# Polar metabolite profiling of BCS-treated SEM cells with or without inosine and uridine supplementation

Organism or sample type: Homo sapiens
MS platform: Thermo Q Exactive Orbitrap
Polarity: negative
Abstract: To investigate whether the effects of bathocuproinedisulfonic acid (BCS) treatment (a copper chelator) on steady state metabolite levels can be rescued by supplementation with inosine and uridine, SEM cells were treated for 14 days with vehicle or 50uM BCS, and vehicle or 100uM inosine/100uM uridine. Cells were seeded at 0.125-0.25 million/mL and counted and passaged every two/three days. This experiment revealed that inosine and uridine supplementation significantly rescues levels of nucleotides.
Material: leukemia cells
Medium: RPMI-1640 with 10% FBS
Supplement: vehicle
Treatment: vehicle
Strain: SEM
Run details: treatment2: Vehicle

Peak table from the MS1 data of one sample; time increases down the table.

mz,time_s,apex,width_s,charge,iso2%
494.083,436,9.5e4,10,-,-
188.026,436,9.2e4,16,-,-
405.067,436,8.5e4,12,-,-
316.036,437,5.0e5,23,-,-
288.041,437,3.4e5,20,-,-
367.988,437,1.9e5,20,-,-
625.951,437,1.2e5,17,-,-
390.073,437,9.1e4,13,-,-
193.036,437,8.9e4,9,-,-
323.043,438,1.1e6,19,1,-
380.052,438,6.1e5,29,-,-
333.027,438,2.9e5,24,-,-
165.020,438,1.7e5,21,-,-
185.113,438,9.5e4,16,-,-
130.052,439,4.7e5,5,-,-
378.036,439,2.2e5,20,-,-
352.041,439,2.2e5,19,-,-
167.990,439,1.6e5,21,-,-
332.031,439,1.4e5,10,-,-
848.605,439,9.6e4,9,-,-
391.069,441,3.3e5,17,-,-
421.043,441,2.7e5,16,-,-
373.077,441,2.3e5,36,-,-
354.057,441,2.0e5,36,-,-
288.975,441,1.4e5,6,-,-
352.069,441,1.4e5,21,-,-
199.171,441,1.2e5,19,-,-
145.003,442,5.8e5,8,-,-
393.048,442,3.9e5,18,-,-
375.998,442,3.9e5,28,-,-
256.096,442,2.7e5,12,-,-
214.986,442,1.3e5,24,-,-
289.037,443,1.4e6,24,1,-
171.008,443,7.2e5,13,-,-
409.043,443,6.1e5,25,-,-
439.148,443,6.0e5,13,1,-
202.974,443,4.8e5,13,-,-
346.031,443,3.7e5,16,-,-
402.117,443,2.7e5,15,-,-
467.085,443,2.3e5,16,-,-
361.022,443,1.9e5,24,-,-
395.008,443,1.9e5,14,-,-
285.025,443,1.7e5,25,-,-
248.973,443,1.1e5,9,-,-
318.096,444,5.3e5,12,-,-
308.099,444,4.7e5,23,-,-
351.074,444,1.9e5,16,-,-
420.127,444,1.8e5,12,-,-
220.984,444,1.7e5,12,-,-
204.971,444,1.7e5,8,-,-
422.003,444,1.4e5,13,-,-
238.979,444,1.1e5,19,-,-
158.994,445,4.6e5,30,-,-
115.007,445,1.7e5,9,-,-
197.023,445,1.5e5,16,-,-
144.997,446,5.3e5,7,-,-
305.032,446,3.2e5,28,-,-
390.048,446,1.7e5,14,-,-
379.032,447,7.5e5,20,1,-
344.031,447,5.4e5,22,-,-
145.035,447,3.9e5,26,-,-
160.843,447,3.5e5,7,-,-
439.090,447,2.1e5,14,-,-
130.052,449,1.2e6,23,-,-
664.118,449,7.6e5,11,-,-
348.046,449,2.3e5,22,-,-
267.072,449,1.7e5,16,-,-
145.025,450,9.6e5,17,-,-
294.069,450,6.1e5,18,-,-
299.022,450,2.8e5,5,-,-
546.957,450,2.3e5,8,-,-
115.000,450,1.9e5,10,-,-
131.025,450,1.8e5,22,-,-
86.001,451,3.2e5,12,-,-
395.083,451,2.3e5,27,-,-
147.017,451,1.7e5,11,-,-
242.080,452,1.5e6,21,-,-
144.971,452,1.3e6,11,-,-
144.967,452,1.1e6,11,-,-
144.998,452,5.9e5,9,-,-
148.023,452,4.1e5,20,-,-
178.976,452,2.5e5,8,-,-
162.014,452,2.3e5,28,-,-
408.046,452,2.0e5,39,-,-
248.973,452,1.5e5,6,-,-
145.003,453,7.7e5,8,-,-
395.064,453,4.3e5,24,-,-
136.864,453,3.3e5,45,-,-
515.089,453,2.5e5,10,-,-
175.017,454,1.6e6,15,-,-
219.051,454,9.8e5,23,-,-
392.036,454,4.6e5,30,-,-
133.016,454,3.6e5,9,-,-
363.093,454,2.7e5,13,-,-
321.046,455,1.6e6,23,-,-
174.962,455,9.0e5,11,-,-
165.033,455,8.6e5,8,-,-
329.032,455,7.2e5,13,-,-
154.016,455,6.3e5,99,-,-
319.031,455,5.6e5,23,-,-
401.057,455,5.4e5,17,-,-
371.047,455,4.8e5,17,-,-
217.036,455,4.4e5,13,-,-
155.036,455,4.2e5,15,-,-
291.072,455,3.6e5,16,-,-
198.984,455,3.2e5,20,-,-
246.020,455,3.0e5,20,-,-
166.029,455,2.1e5,11,-,-
134.047,455,1.6e5,11,-,-
118.052,457,1.4e6,14,-,-
247.046,457,1.1e6,21,-,-
196.986,457,1.0e6,14,-,-
215.033,457,9.3e5,30,-,-
175.089,457,9.2e5,14,-,-
92.928,457,8.4e5,20,-,-
134.866,457,7.3e5,35,-,-
86.001,457,5.3e5,13,-,-
237.062,457,5.0e5,14,-,-
366.970,457,4.6e5,28,-,-
217.030,457,3.7e5,26,-,-
246.026,457,3.6e5,11,-,-
187.026,457,3.5e5,14,-,-
164.985,457,3.4e5,10,-,-
293.076,457,2.8e5,16,-,-
112.014,457,2.8e5,11,-,-
313.033,457,2.4e5,14,-,-
308.067,458,1.5e6,16,-,-
307.989,458,1.2e6,5,-,-
334.075,458,9.7e5,67,-,-
586.992,458,8.3e5,9,-,-
308.981,458,7.4e5,6,-,-
144.003,458,7.1e5,10,-,-
233.067,458,6.1e5,25,-,-
229.000,458,5.2e5,14,-,-
201.052,458,4.0e5,15,-,-
222.992,458,2.9e5,29,-,-
117.009,458,2.7e5,14,-,-
124.000,458,2.6e5,8,-,-
185.010,458,2.5e5,18,-,-
297.153,458,1.9e5,25,-,-
369.084,459,8.0e5,15,-,-
125.026,459,7.4e5,15,-,-
380.064,459,7.2e5,13,-,-
75.009,459,7.1e5,20,-,-
145.028,459,7.1e5,14,-,-
275.041,459,6.9e5,18,-,-
215.057,459,6.4e5,16,-,-
318.051,459,5.6e5,30,-,-
269.014,459,4.8e5,11,-,-
183.007,459,4.2e5,21,-,-
134.896,459,3.1e5,16,-,-
230.998,459,3.1e5,15,-,-
200.026,459,3.0e5,15,-,-
160.993,459,2.4e5,15,-,-
469.100,459,1.9e5,23,-,-
130.024,460,1.3e6,17,-,-
391.088,460,1.1e6,13,-,-
174.014,460,8.9e5,14,-,-
145.004,460,8.8e5,8,-,-
94.925,460,7.8e5,14,-,-
175.010,460,7.0e5,8,-,-
123.063,460,4.8e5,16,-,-
201.018,460,4.2e5,16,-,-
329.073,460,4.1e5,9,-,-
148.034,460,4.1e5,31,-,-
88.012,460,3.1e5,24,-,-
382.066,460,3.1e5,29,-,-
222.999,460,2.9e5,18,-,-
207.052,460,2.6e5,16,-,-
333.068,460,2.5e5,25,-,-
246.057,460,2.5e5,23,-,-
384.067,460,1.8e5,17,-,-
422.003,460,1.8e5,12,-,-
96.922,460,1.6e5,11,-,-
278.998,461,1.4e6,14,-,-
357.067,461,1.4e6,9,1,-
116.008,461,1.1e6,23,-,-
174.965,461,9.6e5,15,-,-
201.022,461,9.4e5,29,-,-
228.009,461,7.9e5,18,-,-
310.067,461,6.2e5,16,-,-
278.002,461,5.3e5,10,-,-
272.089,461,5.2e5,20,-,-
168.044,461,5.2e5,24,-,-
124.989,461,5.1e5,13,-,-
193.025,461,5.0e5,18,-,-
212.999,461,3.7e5,10,-,-
371.083,461,3.3e5,11,-,-
249.062,461,3.0e5,22,-,-
163.062,461,2.5e5,21,-,-
515.088,461,2.5e5,9,-,-
453.088,461,2.4e5,8,-,-
253.057,461,2.4e5,31,-,-
191.037,461,2.3e5,18,-,-
382.964,461,2.3e5,14,-,-
328.036,461,2.2e5,21,-,-
497.095,461,2.0e5,13,-,-
142.016,461,1.7e5,9,-,-
235.046,462,1.3e6,31,-,-
348.062,462,1.2e6,21,-,-
132.869,462,1.0e6,47,-,-
338.062,462,9.7e5,16,-,-
117.021,462,9.5e5,66,-,-
175.013,462,8.2e5,17,-,-
175.041,462,7.8e5,7,-,-
244.023,462,5.9e5,25,-,-
263.041,462,4.9e5,25,-,-
178.033,462,4.3e5,14,-,-
245.007,462,3.9e5,11,-,-
324.065,462,3.9e5,24,-,-
193.036,462,3.3e5,20,-,-
345.067,462,2.6e5,8,-,-
320.051,462,2.5e5,22,-,-
243.051,462,2.1e5,8,-,-
331.087,462,2.1e5,8,-,-
383.063,463,1.2e6,21,-,-
451.090,463,2.1e5,23,-,-
700.079,463,1.9e5,15,-,-
578.948,463,1.9e5,21,-,-
178.993,463,1.7e5,12,-,-
332.075,465,5.3e5,39,-,-
402.013,465,5.0e5,8,-,-
175.052,465,3.8e5,16,-,-
335.027,465,2.2e5,8,-,-
336.046,466,9.3e5,7,-,-
197.809,466,7.9e5,15,-,-
195.812,466,6.4e5,14,-,-
439.090,466,6.1e5,13,-,-
174.967,466,4.3e5,7,-,-
199.806,466,4.2e5,22,-,-
162.840,466,3.5e5,8,-,-
432.024,466,2.5e5,13,-,-
291.053,466,1.7e5,7,-,-
318.096,466,1.2e5,9,-,-
379.069,467,4.7e5,41,-,-
381.084,467,4.3e5,22,-,-
229.987,467,3.2e5,12,-,-
350.975,467,2.9e5,8,-,-
380.052,467,2.3e5,17,-,-
170.010,467,1.5e5,13,-,-
127.041,467,1.3e5,14,-,-
138.016,467,1.3e5,13,-,-
698.081,468,5.8e5,18,-,-
495.079,468,3.0e5,15,-,-
576.031,468,2.7e5,16,-,-
212.003,468,2.2e5,13,-,-
437.074,468,2.2e5,16,-,-
438.093,468,1.8e5,9,-,-
226.939,468,1.5e5,5,-,-
166.016,468,1.4e5,14,-,-
382.051,468,1.4e5,9,-,-
363.093,468,1.3e5,10,-,-
215.020,468,1.1e5,10,-,-
464.072,468,1.0e5,9,-,-
255.992,469,9.8e5,13,-,-
331.048,469,4.8e5,18,-,-
346.056,469,4.6e5,23,-,-
465.069,469,3.9e5,15,-,-
88.040,469,3.9e5,20,-,-
272.944,469,3.4e5,9,-,-
254.951,469,3.4e5,14,-,-
270.946,469,3.0e5,12,-,-
141.021,469,1.8e5,15,-,-
159.031,469,1.5e5,13,-,-
333.027,469,1.4e5,12,-,-
351.074,469,1.2e5,8,-,-
378.073,469,1.2e5,14,-,-
128.984,469,1.2e5,10,-,-
407.063,470,3.6e5,33,-,-
419.064,470,3.5e5,13,-,-
256.949,470,3.4e5,9,-,-
222.765,470,2.7e5,7,-,-
224.763,470,1.8e5,6,-,-
256.236,470,1.6e5,12,-,-
139.986,470,1.4e5,13,-,-
410.102,470,1.4e5,9,-,-
131.025,470,1.4e5,9,-,-
169.009,470,1.2e5,8,-,-
383.985,472,4.9e5,13,-,-
175.044,472,1.9e5,7,-,-
433.079,472,1.7e5,9,-,-
274.057,472,1.6e5,17,-,-
391.069,472,1.5e5,15,-,-
178.816,472,1.3e5,8,-,-
78.919,472,1.0e5,6,-,-
80.917,472,1.0e5,7,-,-
184.992,472,8.3e4,6,-,-
460.078,473,2.4e5,12,-,-
377.072,473,1.9e5,13,-,-
171.008,473,1.7e5,17,-,-
379.088,473,1.4e5,10,-,-
418.068,473,1.3e5,10,-,-
461.074,474,9.6e5,16,1,-
251.077,474,4.4e5,10,-,-
417.048,474,2.8e5,8,-,-
173.046,474,2.1e5,13,-,-
305.032,474,2.0e5,14,-,-
395.083,474,1.6e5,12,-,-
264.072,474,1.6e5,12,-,-
152.036,474,1.2e5,13,-,-
662.103,475,1.5e6,10,1,-
540.053,475,8.5e5,17,-,-
445.042,475,4.9e5,9,-,-
364.991,475,2.3e5,7,-,-
389.053,475,2.1e5,12,-,-
130.089,475,1.2e5,8,-,-
108.013,475,1.0e5,7,-,-
449.074,476,9.5e5,15,1,-
335.062,476,8.7e5,15,-,-
151.005,476,5.7e5,10,-,-
136.042,476,1.8e5,14,-,-
478.088,476,1.2e5,7,-,-
169.015,477,1.3e6,14,-,-
255.233,477,9.1e5,26,-,-
166.055,477,3.6e5,17,-,-
76.970,477,3.0e5,10,-,-
179.057,477,1.7e5,12,-,-
127.053,478,1.2e6,10,-,-
346.047,478,7.1e5,10,-,-
80.965,478,6.5e5,25,-,-
357.027,478,3.4e5,6,-,-
433.043,478,2.9e5,6,-,-
429.048,480,1.2e6,9,-,-
838.139,480,1.1e6,11,1,-
479.084,480,7.2e5,6,-,-
232.984,480,6.8e5,10,-,-
165.021,480,4.2e5,8,-,-
86.000,481,1.2e6,5,-,-
203.021,481,8.8e5,9,-,-
365.036,481,7.0e5,8,-,-
390.048,481,5.5e5,8,-,-
295.067,481,3.7e5,13,-,-
607.938,482,1.0e6,9,-,-
408.059,482,8.9e5,17,-,-
421.062,482,6.7e5,13,-,-
350.049,482,5.7e5,3,-,-
333.047,482,5.4e5,5,-,-
88.988,482,3.4e5,17,-,-
363.057,483,1.4e6,9,-,-
176.091,483,7.2e5,5,-,-
390.036,485,9.7e5,14,-,-
174.973,487,1.4e6,7,-,-
115.001,487,6.6e5,10,-,-
271.003,488,1.5e6,13,-,-
173.923,488,1.3e6,15,-,-
212.999,488,1.2e6,11,-,-
72.993,489,8.8e5,29,-,-
389.012,490,1.3e6,25,-,-
71.012,491,1.0e6,13,-,-
234.992,492,9.7e5,8,-,-
117.009,493,1.5e6,25,-,-
393.013,493,1.4e6,23,-,-
347.043,493,1.3e6,8,-,-
501.215,493,1.0e6,33,-,-
535.074,493,8.7e5,15,-,-
365.036,493,8.4e5,17,-,-
139.005,495,8.6e5,14,-,-
311.169,496,1.1e6,17,-,-
84.993,496,8.1e5,13,-,-
174.780,497,1.1e6,32,-,-
487.200,497,1.1e6,21,-,-
175.316,497,9.6e5,13,-,-
261.061,497,7.8e5,45,-,-
354.065,499,7.0e5,11,-,-
175.271,500,1.1e6,15,-,-
115.001,500,9.6e5,14,-,-
73.029,501,1.2e6,17,-,-
176.138,503,1.4e6,28,-,-
173.923,504,1.3e6,13,-,-
88.012,504,9.8e5,26,-,-
483.104,504,5.5e5,10,-,-
893.224,505,1.5e6,9,1,-
128.008,508,1.0e6,14,-,-
102.056,508,8.3e5,11,-,-
175.052,509,1.5e6,15,-,-
131.047,509,1.3e6,18,-,-
175.059,509,1.2e6,10,-,-
732.139,509,9.3e5,13,-,-
152.061,509,8.8e5,9,-,-
395.063,512,1.3e6,28,-,-
247.046,512,1.3e6,17,-,-
390.081,512,1.2e6,10,-,-
176.091,512,4.2e5,5,-,-
129.040,513,6.7e5,10,-,-
305.051,514,1.5e6,52,-,-
409.099,514,1.3e6,57,-,-
214.049,514,1.2e6,14,-,-
244.059,514,1.1e6,32,-,-
249.025,514,5.9e5,16,-,-
139.005,514,4.4e5,24,-,-
324.066,514,3.2e5,14,-,-
407.062,515,8.4e5,14,-,-
251.041,515,7.5e5,8,-,-
168.044,515,7.3e5,15,-,-
507.080,515,6.5e5,14,-,-
130.016,515,4.2e5,25,-,-
573.031,516,8.1e5,13,-,-
130.052,516,5.2e5,9,-,-
390.048,516,2.9e5,20,-,-
106.997,517,4.8e5,9,-,-
